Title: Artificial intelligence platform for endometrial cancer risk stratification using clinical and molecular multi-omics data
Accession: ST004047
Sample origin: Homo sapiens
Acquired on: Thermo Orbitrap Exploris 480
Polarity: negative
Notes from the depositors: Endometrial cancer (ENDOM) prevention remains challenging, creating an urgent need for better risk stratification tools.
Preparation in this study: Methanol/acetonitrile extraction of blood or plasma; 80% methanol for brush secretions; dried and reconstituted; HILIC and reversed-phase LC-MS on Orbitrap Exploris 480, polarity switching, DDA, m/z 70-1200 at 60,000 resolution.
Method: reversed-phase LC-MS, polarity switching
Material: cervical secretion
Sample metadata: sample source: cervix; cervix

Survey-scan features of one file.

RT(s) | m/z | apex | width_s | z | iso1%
90 | 239.015 | 2.3e5 | 11 | - | -
91 | 565.048 | 2.4e6 | 15 | 1 | 19
91 | 302.533 | 1.8e6 | 13 | 2 | 24
92 | 279.039 | 5.4e5 | 5 | - | -
92 | 325.065 | 3.0e5 | 5 | - | -
92 | 357.055 | 2.5e5 | 6 | - | -
95 | 260.023 | 1.4e6 | 4 | - | -
95 | 558.064 | 5.5e5 | 9 | 1 | 19
95 | 282.005 | 3.7e5 | 3 | - | -
95 | 217.119 | 2.5e5 | 6 | - | -
96 | 121.041 | 2.3e5 | 4 | - | -
96 | 91.030 | 2.4e6 | 3 | 1 | 8
96 | 187.109 | 1.8e6 | 3 | - | -
96 | 259.130 | 1.7e6 | 4 | 1 | 10
96 | 662.102 | 1.7e6 | 3 | 1 | 32
96 | 73.029 | 1.6e6 | 5 | - | -
96 | 562.036 | 1.5e6 | 3 | 1 | 14
96 | 222.992 | 1.2e6 | 2 | - | -
96 | 229.039 | 9.1e5 | 2 | - | -
96 | 359.157 | 8.4e5 | 3 | - | -
96 | 782.144 | 7.8e5 | 4 | 1 | 29
96 | 231.135 | 7.8e5 | 3 | - | -
96 | 201.124 | 7.5e5 | 3 | - | -
96 | 349.076 | 7.4e5 | 3 | - | -
96 | 185.043 | 6.4e5 | 13 | - | -
96 | 104.025 | 6.2e5 | 3 | - | -
96 | 125.036 | 5.3e5 | 3 | - | -
96 | 458.189 | 5.3e5 | 3 | - | -
96 | 258.146 | 5.2e5 | 3 | - | -
96 | 261.029 | 5.0e5 | 3 | - | -
96 | 162.903 | 4.8e5 | 3 | - | -
96 | 244.130 | 4.8e5 | 3 | - | -
96 | 401.168 | 4.7e5 | 3 | - | -
96 | 488.237 | 4.1e5 | 3 | - | -
96 | 277.123 | 4.0e5 | 3 | - | -
96 | 229.156 | 3.7e5 | 3 | - | -
96 | 644.040 | 3.5e5 | 3 | - | -
96 | 390.568 | 3.4e5 | 5 | - | -
96 | 501.268 | 3.1e5 | 3 | - | -
96 | 144.067 | 3.0e5 | 3 | - | -
96 | 164.900 | 3.0e5 | 3 | - | -
96 | 328.115 | 2.9e5 | 3 | - | -
96 | 145.051 | 2.8e5 | 3 | - | -
96 | 164.058 | 2.8e5 | 2 | - | -
96 | 302.136 | 2.7e5 | 3 | - | -
96 | 684.084 | 2.6e5 | 3 | - | -
96 | 215.054 | 2.6e5 | 3 | - | -
96 | 304.034 | 2.4e5 | 3 | - | -
96 | 219.077 | 2.3e5 | 2 | - | -
96 | 804.125 | 2.3e5 | 3 | - | -
96 | 95.025 | 2.3e5 | 7 | - | -
96 | 572.080 | 2.3e5 | 3 | - | -
96 | 147.066 | 2.2e5 | 2 | - | -
96 | 185.057 | 2.2e5 | 3 | - | -
97 | 115.040 | 2.0e6 | 4 | - | -
97 | 337.044 | 7.4e5 | 3 | 1 | 25
97 | 281.112 | 3.7e5 | 3 | - | -
97 | 197.043 | 2.9e5 | 3 | - | -
97 | 92.025 | 2.8e5 | 3 | - | -
98 | 429.126 | 2.6e5 | 3 | - | -
98 | 365.135 | 7.1e5 | 4 | - | -
98 | 364.087 | 4.0e5 | 4 | - | -
99 | 98.956 | 6.6e5 | 6 | - | -
99 | 409.138 | 4.9e5 | 5 | 2 | 32
100 | 178.973 | 2.8e5 | 136 | - | -
102 | 359.015 | 4.5e5 | 116 | - | -
103 | 96.970 | 2.3e6 | 4 | - | -
103 | 222.030 | 1.1e6 | 5 | - | -
103 | 351.132 | 8.3e5 | 3 | 1 | 22
103 | 98.956 | 7.5e5 | 4 | - | -
103 | 404.064 | 6.7e5 | 5 | 1 | 16
103 | 306.084 | 6.1e5 | 5 | 1 | 26
103 | 284.021 | 4.8e5 | 5 | 1 | 28
103 | 276.085 | 4.1e5 | 5 | - | -
103 | 410.081 | 3.6e5 | 4 | - | -
103 | 338.033 | 3.3e5 | 5 | - | -
103 | 486.067 | 2.8e5 | 5 | - | -
103 | 249.049 | 2.5e5 | 5 | - | -
103 | 306.003 | 2.4e5 | 6 | - | -
104 | 147.045 | 2.4e6 | 5 | 1 | 9
104 | 322.061 | 2.2e6 | 5 | 1 | 14
104 | 112.052 | 4.9e5 | 43 | - | -
104 | 131.035 | 4.6e5 | 6 | - | -
104 | 328.078 | 3.9e5 | 5 | - | -
104 | 224.028 | 3.5e5 | 5 | - | -
104 | 284.030 | 3.1e5 | 7 | - | -
104 | 251.078 | 2.8e5 | 5 | - | -
104 | 200.013 | 2.5e5 | 7 | - | -
106 | 181.010 | 5.5e5 | 240 | - | -
107 | 92.928 | 3.9e5 | 107 | - | -
108 | 259.130 | 1.1e6 | 6 | 1 | 14
108 | 281.112 | 2.7e5 | 6 | - | -
108 | 216.977 | 2.2e5 | 127 | - | -
108 | 98.956 | 7.9e5 | 3 | - | -
108 | 117.056 | 5.2e5 | 15 | - | -
108 | 178.951 | 3.8e5 | 56 | - | -
108 | 219.989 | 3.5e5 | 9 | - | -
110 | 116.972 | 7.4e5 | 8 | - | -
112 | 98.956 | 8.5e5 | 5 | - | -
112 | 220.996 | 5.1e5 | 245 | - | -
112 | 276.941 | 2.8e5 | 103 | - | -
112 | 112.986 | 2.0e6 | 3 | - | -
112 | 260.954 | 3.0e5 | 63 | - | -
112 | 174.947 | 2.4e5 | 125 | - | -
114 | 73.029 | 6.3e5 | 13 | - | -
114 | 254.949 | 4.2e5 | 77 | - | -
115 | 116.972 | 7.3e5 | 13 | - | -
116 | 112.986 | 1.8e6 | 12 | - | -
116 | 245.114 | 2.2e5 | 8 | - | -
117 | 238.989 | 2.4e5 | 104 | - | -
118 | 98.956 | 9.2e5 | 7 | - | -
118 | 456.995 | 2.6e5 | 128 | - | -
118 | 216.909 | 2.4e5 | 49 | - | -
120 | 229.156 | 2.8e5 | 10 | - | -
120 | 194.928 | 8.6e5 | 68 | - | -
121 | 200.945 | 1.7e6 | 88 | - | -
121 | 78.959 | 1.4e6 | 12 | - | -
121 | 210.900 | 4.3e5 | 96 | - | -
122 | 148.953 | 6.7e5 | 15 | - | -
122 | 221.093 | 2.4e5 | 7 | - | -
122 | 236.992 | 1.1e6 | 253 | - | -
122 | 358.933 | 4.2e5 | 67 | - | -
122 | 96.964 | 3.3e5 | 10 | - | -
122 | 178.963 | 2.6e5 | 58 | - | -
124 | 282.948 | 8.9e5 | 89 | - | -
124 | 283.068 | 3.0e5 | 8 | - | -
124 | 440.936 | 2.5e5 | 59 | - | -
125 | 374.992 | 9.4e5 | 137 | - | -
126 | 364.950 | 2.9e5 | 75 | - | -
126 | 101.061 | 4.9e5 | 109 | - | -
127 | 400.998 | 2.2e5 | 110 | - | -
129 | 276.931 | 9.6e5 | 77 | - | -
130 | 98.956 | 8.0e5 | 3 | - | -
131 | 879.894 | 2.5e5 | 13 | - | -
132 | 116.972 | 7.5e5 | 4 | - | -
132 | 318.995 | 2.5e5 | 133 | - | -
133 | 218.006 | 1.5e6 | 245 | - | -
133 | 134.047 | 3.7e5 | 30 | - | -
133 | 340.994 | 2.3e5 | 94 | - | -
134 | 299.006 | 2.3e6 | 245 | - | -
134 | 116.928 | 2.7e6 | 73 | - | -
135 | 96.970 | 2.0e6 | 9 | - | -
135 | 78.959 | 1.4e6 | 17 | - | -
135 | 365.031 | 2.4e5 | 117 | - | -
136 | 117.056 | 1.7e6 | 13 | 1 | 6
138 | 116.972 | 7.3e5 | 7 | - | -
142 | 116.972 | 6.6e5 | 6 | - | -
143 | 227.104 | 3.4e5 | 15 | 1 | 15
144 | 96.970 | 1.8e6 | 10 | - | -
144 | 78.959 | 1.2e6 | 15 | - | -
145 | 98.956 | 6.9e5 | 11 | - | -
145 | 112.986 | 5.5e5 | 3 | - | -
147 | 116.928 | 2.8e6 | 9 | - | -
148 | 174.992 | 7.4e5 | 180 | - | -
148 | 134.047 | 3.5e5 | 5 | - | -
148 | 179.014 | 6.2e5 | 148 | - | -
148 | 416.976 | 2.7e5 | 106 | - | -
149 | 112.986 | 5.8e5 | 16 | - | -
152 | 73.029 | 4.7e5 | 22 | - | -
154 | 96.970 | 1.8e6 | 28 | - | -
155 | 463.012 | 6.6e5 | 217 | - | -
158 | 381.009 | 1.0e6 | 223 | - | -
160 | 116.972 | 7.2e5 | 16 | - | -
161 | 78.959 | 1.1e6 | 9 | - | -
163 | 98.956 | 5.9e5 | 35 | - | -
164 | 73.029 | 5.2e5 | 11 | - | -
164 | 199.059 | 3.0e5 | 12 | - | -
164 | 116.972 | 7.2e5 | 3 | - | -
167 | 116.972 | 7.1e5 | 3 | - | -
167 | 115.921 | 5.3e5 | 80 | - | -
167 | 201.957 | 3.0e5 | 89 | - | -
168 | 304.909 | 2.3e5 | 102 | - | -
168 | 282.958 | 2.2e5 | 135 | - | -
169 | 78.959 | 1.1e6 | 9 | - | -
169 | 219.007 | 3.1e5 | 208 | - | -
172 | 879.893 | 1.2e6 | 19 | 1 | 28
172 | 855.849 | 8.0e5 | 19 | 1 | 26
172 | 116.972 | 6.6e5 | 4 | - | -
172 | 819.872 | 4.3e5 | 18 | 1 | 22
173 | 478.985 | 2.4e5 | 91 | - | -
174 | 116.972 | 6.8e5 | 3 | - | -
175 | 73.029 | 4.7e5 | 6 | - | -
176 | 101.061 | 4.3e5 | 11 | - | -
176 | 117.929 | 3.8e5 | 86 | - | -
179 | 189.957 | 4.4e5 | 133 | - | -
180 | 96.970 | 1.6e6 | 11 | - | -
181 | 116.972 | 7.1e5 | 6 | - | -
181 | 117.929 | 3.8e5 | 4 | - | -
181 | 291.083 | 2.4e5 | 3 | - | -
182 | 226.931 | 7.9e5 | 134 | - | -
183 | 268.942 | 1.6e6 | 138 | 1 | 8
185 | 116.972 | 7.1e5 | 17 | - | -
187 | 218.103 | 2.9e5 | 12 | - | -
187 | 350.946 | 2.7e5 | 114 | - | -
188 | 293.114 | 3.5e5 | 9 | 1 | 19
188 | 291.083 | 2.5e5 | 3 | - | -
190 | 115.921 | 6.2e5 | 13 | - | -
193 | 73.029 | 5.2e5 | 5 | - | -
193 | 101.061 | 4.2e5 | 12 | - | -
194 | 96.970 | 1.5e6 | 5 | - | -
194 | 396.981 | 3.4e5 | 122 | 1 | 17
195 | 207.967 | 1.5e6 | 134 | - | -
195 | 587.125 | 9.7e5 | 7 | 1 | 27
195 | 230.980 | 5.6e5 | 161 | - | -
195 | 208.921 | 4.8e5 | 126 | - | -
196 | 302.066 | 1.6e6 | 7 | 1 | 13
196 | 312.095 | 2.7e5 | 6 | - | -
196 | 165.957 | 2.5e5 | 110 | - | -
197 | 266.089 | 1.6e6 | 6 | 1 | 12
197 | 326.110 | 1.4e6 | 6 | 1 | 13
197 | 545.015 | 2.4e5 | 93 | - | -
197 | 96.970 | 1.5e6 | 3 | - | -
197 | 115.921 | 6.6e5 | 9 | - | -
197 | 121.029 | 3.8e5 | 136 | - | -
198 | 267.934 | 4.3e5 | 111 | - | -
198 | 166.910 | 2.7e5 | 124 | - | -
199 | 249.978 | 1.1e6 | 99 | - | -
199 | 390.964 | 3.6e5 | 115 | - | -
199 | 116.972 | 6.5e5 | 3 | - | -
199 | 208.931 | 5.4e5 | 164 | - | -
199 | 971.308 | 2.4e5 | 5 | 2 | 98
201 | 117.929 | 4.5e5 | 21 | - | -
203 | 116.972 | 5.9e5 | 3 | - | -
203 | 225.924 | 3.3e5 | 128 | - | -
203 | 204.124 | 3.2e5 | 6 | - | -
203 | 314.978 | 4.8e5 | 142 | - | -
203 | 75.009 | 4.0e5 | 205 | - | -
203 | 267.073 | 3.5e5 | 9 | - | -
205 | 103.040 | 1.3e6 | 66 | - | -
205 | 540.054 | 6.7e5 | 10 | 1 | 21
205 | 282.084 | 4.9e5 | 8 | 1 | 12
205 | 1020.949 | 8.3e5 | 4 | 2 | 92
205 | 664.117 | 4.7e5 | 6 | 1 | 27
205 | 1031.941 | 3.7e5 | 3 | 2 | 81
206 | 96.970 | 1.2e6 | 3 | - | -
206 | 203.002 | 3.5e5 | 7 | - | -
207 | 227.104 | 1.0e6 | 5 | 1 | 12
207 | 73.029 | 7.3e5 | 13 | - | -
207 | 316.040 | 2.6e5 | 5 | - | -
207 | 549.088 | 2.5e5 | 3 | - | -
207 | 88.040 | 2.2e5 | 72 | - | -
207 | 598.368 | 1.4e6 | 3 | 1 | 27
207 | 469.242 | 5.4e5 | 3 | - | -
207 | 333.042 | 4.2e5 | 5 | 2 | 24
208 | 285.086 | 1.6e6 | 5 | 1 | 15
208 | 225.065 | 1.0e6 | 5 | 1 | 12
208 | 346.056 | 6.5e5 | 6 | - | -
208 | 307.068 | 4.3e5 | 4 | - | -
208 | 116.051 | 3.2e5 | 5 | - | -
208 | 361.072 | 2.8e5 | 5 | - | -
208 | 263.140 | 2.6e5 | 5 | - | -
208 | 301.051 | 2.4e5 | 5 | - | -
208 | 293.151 | 2.2e5 | 7 | - | -
208 | 279.099 | 2.2e5 | 5 | - | -
209 | 96.970 | 1.4e6 | 5 | - | -
209 | 78.959 | 8.7e5 | 26 | - | -
209 | 158.082 | 3.7e5 | 5 | - | -
209 | 646.295 | 2.3e5 | 3 | - | -
209 | 571.131 | 2.2e6 | 3 | 1 | 18
209 | 627.132 | 6.0e5 | 4 | 1 | 27
210 | 302.066 | 9.7e5 | 6 | 1 | 11
210 | 266.089 | 9.5e5 | 6 | 1 | 10
210 | 326.111 | 8.1e5 | 6 | 1 | 12
210 | 365.139 | 2.8e5 | 5 | 2 | 45
210 | 243.171 | 2.7e5 | 4 | - | -
210 | 312.095 | 2.3e5 | 6 | - | -
211 | 588.109 | 1.8e6 | 4 | 1 | 24
211 | 572.112 | 4.9e5 | 3 | - | -
211 | 328.045 | 4.6e5 | 4 | - | -
211 | 562.119 | 4.1e5 | 3 | - | -
211 | 115.921 | 8.2e5 | 6 | - | -
211 | 413.134 | 5.3e5 | 3 | - | -
211 | 388.173 | 3.5e5 | 5 | - | -
211 | 585.147 | 2.2e5 | 3 | - | -
212 | 190.054 | 1.2e6 | 4 | 1 | 8
212 | 101.061 | 9.6e5 | 11 | - | -
212 | 600.336 | 3.4e5 | 3 | - | -
212 | 325.045 | 3.0e5 | 5 | - | -
212 | 381.654 | 2.9e5 | 3 | - | -
212 | 438.733 | 2.2e5 | 4 | - | -
213 | 429.199 | 2.7e5 | 5 | - | -
213 | 611.137 | 9.2e5 | 4 | 1 | 22
213 | 126.002 | 5.1e5 | 4 | - | -
213 | 374.157 | 4.6e5 | 5 | - | -
213 | 351.634 | 4.3e5 | 4 | 2 | 27
214 | 382.100 | 1.2e6 | 5 | 1 | 13
214 | 158.939 | 1.1e6 | 150 | - | -
214 | 115.921 | 8.7e5 | 6 | - | -
214 | 180.034 | 7.7e5 | 5 | - | -
214 | 132.049 | 4.8e5 | 3 | - | -
214 | 261.128 | 2.5e5 | 4 | - | -
215 | 298.141 | 4.9e5 | 4 | 1 | 14
215 | 317.091 | 3.8e5 | 4 | - | -
215 | 620.341 | 2.2e5 | 4 | - | -
215 | 374.078 | 3.3e5 | 4 | - | -
215 | 180.016 | 2.9e5 | 5 | - | -
215 | 263.053 | 2.8e5 | 5 | - | -
215 | 425.151 | 2.2e5 | 3 | - | -
216 | 132.049 | 6.4e5 | 3 | - | -
216 | 592.237 | 4.1e5 | 3 | - | -
217 | 572.115 | 2.1e6 | 4 | 1 | 22
217 | 145.051 | 7.7e5 | 4 | - | -
217 | 199.007 | 5.5e5 | 5 | - | -
217 | 195.114 | 4.2e5 | 5 | - | -
217 | 641.147 | 3.4e5 | 4 | - | -
217 | 167.032 | 2.9e5 | 5 | - | -
217 | 163.040 | 2.4e5 | 5 | - | -
217 | 73.029 | 1.3e6 | 42 | 1 | 5
217 | 227.140 | 4.5e5 | 13 | - | -
217 | 291.099 | 4.0e5 | 4 | - | -
218 | 397.220 | 3.9e5 | 7 | 1 | 21
218 | 586.237 | 3.2e5 | 5 | 1 | 24
218 | 691.353 | 2.6e5 | 4 | - | -
219 | 595.142 | 6.9e5 | 3 | 1 | 26
219 | 319.649 | 4.2e5 | 3 | - | -
219 | 640.306 | 2.3e5 | 3 | - | -
219 | 603.313 | 6.5e5 | 4 | 2 | 68
219 | 259.130 | 4.3e5 | 5 | - | -
219 | 602.125 | 3.1e5 | 7 | - | -
220 | 243.171 | 7.4e5 | 10 | 1 | 12
220 | 429.199 | 6.0e5 | 4 | 1 | 14
220 | 465.199 | 4.7e5 | 4 | 1 | 25
220 | 293.151 | 2.2e5 | 5 | - | -
221 | 103.040 | 1.2e6 | 11 | - | -
221 | 468.713 | 7.2e5 | 4 | 2 | 42
221 | 202.108 | 5.3e5 | 4 | - | -
221 | 394.162 | 2.5e5 | 13 | - | -
221 | 403.199 | 2.7e5 | 5 | - | -
222 | 78.959 | 8.1e5 | 26 | - | -
222 | 424.196 | 3.2e5 | 3 | 2 | 56
222 | 394.126 | 2.3e5 | 5 | - | -
222 | 518.226 | 2.3e5 | 4 | - | -
223 | 263.140 | 3.5e5 | 5 | - | -
223 | 422.157 | 3.2e5 | 4 | - | -
223 | 459.210 | 4.9e5 | 4 | 1 | 24
223 | 625.152 | 2.9e5 | 3 | - | -
223 | 187.098 | 2.2e5 | 4 | - | -
225 | 361.117 | 2.5e5 | 3 | - | -
225 | 470.669 | 2.5e5 | 7 | - | -
225 | 204.981 | 2.4e5 | 5 | - | -
225 | 643.320 | 2.2e5 | 3 | 2 | 54
226 | 297.954 | 7.5e5 | 3 | - | -
226 | 906.423 | 3.4e5 | 5 | 3 | 128
226 | 171.066 | 3.1e5 | 5 | - | -
226 | 413.204 | 2.6e5 | 5 | - | -
226 | 220.065 | 2.6e5 | 4 | - | -
227 | 295.957 | 1.6e6 | 3 | - | -
227 | 899.095 | 1.1e6 | 5 | 3 | 138
227 | 103.040 | 1.1e6 | 7 | - | -
227 | 142.066 | 4.1e5 | 3 | - | -
227 | 186.056 | 3.8e5 | 3 | - | -
227 | 123.045 | 3.7e5 | 4 | - | -
227 | 530.198 | 3.2e5 | 3 | 2 | 67
227 | 293.114 | 2.8e5 | 5 | - | -
227 | 438.214 | 2.5e5 | 3 | 2 | 59
227 | 465.162 | 2.9e5 | 4 | - | -
228 | 117.929 | 5.5e5 | 26 | - | -
228 | 614.744 | 3.0e5 | 3 | 2 | 70
229 | 100.934 | 9.0e5 | 15 | - | -
229 | 628.294 | 4.9e5 | 5 | 1 | 25
229 | 99.008 | 2.5e5 | 3 | - | -
229 | 183.030 | 1.2e6 | 5 | 1 | 8
229 | 268.007 | 7.5e5 | 5 | - | -
229 | 586.130 | 4.4e5 | 3 | - | -
230 | 252.088 | 5.3e5 | 4 | 1 | 17
230 | 491.678 | 4.7e5 | 3 | 2 | 48
230 | 328.151 | 3.7e5 | 3 | - | -
231 | 300.193 | 3.9e5 | 4 | - | -
231 | 441.154 | 3.2e5 | 3 | 2 | 43
231 | 194.046 | 2.6e5 | 6 | - | -
231 | 449.685 | 2.3e5 | 3 | - | -
232 | 360.136 | 4.8e5 | 3 | - | -
232 | 316.147 | 4.7e5 | 3 | - | -
232 | 343.199 | 2.5e5 | 7 | - | -
232 | 316.188 | 2.4e5 | 9 | - | -
233 | 559.273 | 9.9e5 | 5 | 1 | 21
233 | 320.141 | 6.6e5 | 4 | 2 | 35
233 | 641.290 | 6.3e5 | 4 | 1 | 34
233 | 398.204 | 2.4e5 | 4 | - | -
233 | 939.416 | 2.3e5 | 5 | - | -
233 | 100.934 | 9.9e5 | 5 | - | -
233 | 469.205 | 5.1e5 | 5 | 2 | 54
234 | 211.059 | 1.2e6 | 5 | 1 | 11
234 | 96.970 | 1.2e6 | 13 | - | -
234 | 138.056 | 8.6e5 | 4 | - | -
234 | 214.033 | 8.5e5 | 6 | - | -
234 | 188.093 | 7.1e5 | 4 | - | -
234 | 287.045 | 4.3e5 | 7 | - | -
234 | 327.108 | 3.8e5 | 4 | - | -
234 | 320.062 | 2.7e5 | 56 | - | -
234 | 187.014 | 2.2e5 | 5 | - | -
235 | 243.171 | 1.1e6 | 5 | 1 | 13
235 | 720.368 | 6.6e5 | 3 | 1 | 35
235 | 277.156 | 4.3e5 | 4 | 1 | 19
235 | 115.921 | 1.3e6 | 24 | - | -
235 | 181.063 | 2.3e5 | 4 | - | -
236 | 472.241 | 3.6e5 | 6 | - | -
236 | 682.352 | 2.9e5 | 4 | 1 | 46
236 | 302.052 | 2.4e5 | 55 | - | -
236 | 246.135 | 2.3e5 | 5 | - | -
